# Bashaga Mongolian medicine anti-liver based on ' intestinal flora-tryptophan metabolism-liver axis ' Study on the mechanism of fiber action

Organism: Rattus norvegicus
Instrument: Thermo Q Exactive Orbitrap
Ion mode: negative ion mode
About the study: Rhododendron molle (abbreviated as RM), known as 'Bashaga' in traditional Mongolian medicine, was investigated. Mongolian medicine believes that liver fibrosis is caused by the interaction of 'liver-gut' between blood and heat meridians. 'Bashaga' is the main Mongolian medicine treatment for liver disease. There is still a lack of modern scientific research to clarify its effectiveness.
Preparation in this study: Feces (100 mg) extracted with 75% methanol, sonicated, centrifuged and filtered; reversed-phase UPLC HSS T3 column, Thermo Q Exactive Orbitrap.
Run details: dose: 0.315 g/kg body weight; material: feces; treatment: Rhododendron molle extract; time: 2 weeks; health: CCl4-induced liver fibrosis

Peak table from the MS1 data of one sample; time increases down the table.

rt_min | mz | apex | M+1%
10.91 | 604.5066 | 1.1e5 | -
10.91 | 370.9441 | 1.1e5 | -
10.91 | 421.9414 | 1.0e5 | -
10.91 | 497.2930 | 9.4e4 | -
10.91 | 441.3337 | 9.0e4 | -
10.91 | 293.1757 | 7.9e4 | -
10.91 | 178.8390 | 7.6e4 | -
10.91 | 495.3142 | 7.5e4 | -
10.91 | 116.9614 | 6.6e4 | -
10.91 | 527.3040 | 6.4e4 | -
10.91 | 321.2195 | 5.7e4 | -
10.91 | 273.0378 | 5.6e4 | -
10.94 | 398.1317 | 6.0e5 | -
10.94 | 248.9600 | 5.3e5 | -
10.94 | 316.9474 | 4.6e5 | -
10.94 | 451.3036 | 3.9e5 | 21
10.94 | 458.3229 | 3.7e5 | -
10.94 | 429.1946 | 3.7e5 | -
10.94 | 566.3537 | 3.4e5 | -
10.94 | 181.0708 | 2.9e5 | -
10.94 | 285.9667 | 2.6e5 | -
10.94 | 589.4469 | 2.3e5 | 47
10.94 | 452.9227 | 2.2e5 | -
10.94 | 194.9049 | 2.2e5 | -
10.94 | 180.9721 | 2.1e5 | -
10.94 | 521.2937 | 2.1e5 | -
10.94 | 602.2394 | 2.0e5 | -
10.94 | 729.4052 | 2.0e5 | -
10.94 | 279.2327 | 2.0e5 | -
10.94 | 539.3363 | 1.9e5 | -
10.94 | 329.0278 | 1.7e5 | -
10.94 | 187.9409 | 1.7e5 | -
10.94 | 467.3284 | 1.5e5 | -
10.94 | 178.8424 | 1.4e5 | -
10.94 | 356.0467 | 1.4e5 | -
10.94 | 328.0518 | 1.4e5 | -
10.94 | 466.1653 | 1.3e5 | -
10.94 | 468.2939 | 1.3e5 | -
10.94 | 613.4439 | 1.2e5 | -
10.94 | 609.4720 | 1.2e5 | -
10.94 | 166.0216 | 1.2e5 | -
10.94 | 263.9849 | 1.1e5 | -
10.94 | 237.0610 | 1.1e5 | -
10.94 | 760.5170 | 7.9e4 | -
10.94 | 300.0571 | 3.9e4 | -
10.94 | 331.0246 | 3.7e4 | -
10.98 | 458.2943 | 4.4e5 | -
10.98 | 499.3045 | 3.1e5 | -
10.98 | 134.8954 | 2.5e5 | -
10.98 | 473.3632 | 1.8e5 | -
10.98 | 573.2896 | 1.6e5 | -
10.98 | 176.8424 | 1.3e5 | -
10.98 | 439.3786 | 1.2e5 | -
10.98 | 469.2569 | 1.1e5 | -
10.98 | 115.9523 | 8.0e4 | -
10.98 | 541.3193 | 7.2e4 | -
10.98 | 475.2878 | 5.7e4 | -
10.98 | 303.0302 | 5.3e4 | -
11.01 | 115.9154 | 1.9e5 | -
11.01 | 543.3306 | 1.6e5 | 40
11.01 | 146.9205 | 1.6e5 | -
11.01 | 575.3028 | 1.3e5 | -
11.01 | 115.8858 | 1.0e5 | -
11.01 | 216.9439 | 6.2e4 | -
11.05 | 433.3319 | 5.4e5 | 33
11.05 | 463.3787 | 7.4e4 | -
11.05 | 522.2970 | 4.6e4 | -
11.05 | 202.9281 | 4.5e4 | -
11.05 | 216.0123 | 4.2e4 | -
11.09 | 354.3010 | 5.0e5 | -
11.09 | 505.3742 | 4.0e5 | -
11.09 | 399.1841 | 2.0e5 | -
11.09 | 367.2460 | 1.1e5 | -
11.09 | 430.3535 | 1.1e5 | -
11.09 | 418.9154 | 6.4e4 | -
11.09 | 686.4648 | 5.7e4 | -
11.09 | 214.9526 | 5.1e4 | -
11.09 | 748.9297 | 4.9e4 | -
11.09 | 614.4471 | 4.8e4 | -
11.12 | 417.3371 | 4.8e5 | 31
11.12 | 409.3319 | 3.7e5 | 29
11.12 | 437.2361 | 1.3e5 | -
11.12 | 509.2566 | 8.2e4 | -
11.12 | 357.8892 | 4.3e4 | -
11.12 | 203.9037 | 4.2e4 | -
11.16 | 197.9623 | 9.2e4 | -
11.16 | 375.1845 | 6.3e4 | -
11.16 | 125.9276 | 6.1e4 | -
11.16 | 415.3216 | 4.9e4 | -
11.16 | 486.9022 | 4.5e4 | -
11.16 | 348.9618 | 4.3e4 | -
11.16 | 209.9183 | 3.8e4 | -
11.16 | 116.8941 | 3.8e4 | -
11.16 | 304.9367 | 3.8e4 | -
11.19 | 591.4623 | 3.8e5 | -
11.19 | 566.3537 | 2.3e5 | -
11.19 | 367.9180 | 1.0e5 | -
11.19 | 282.9406 | 6.2e4 | -
11.19 | 426.8011 | 5.0e4 | -
11.19 | 405.3374 | 3.7e4 | -
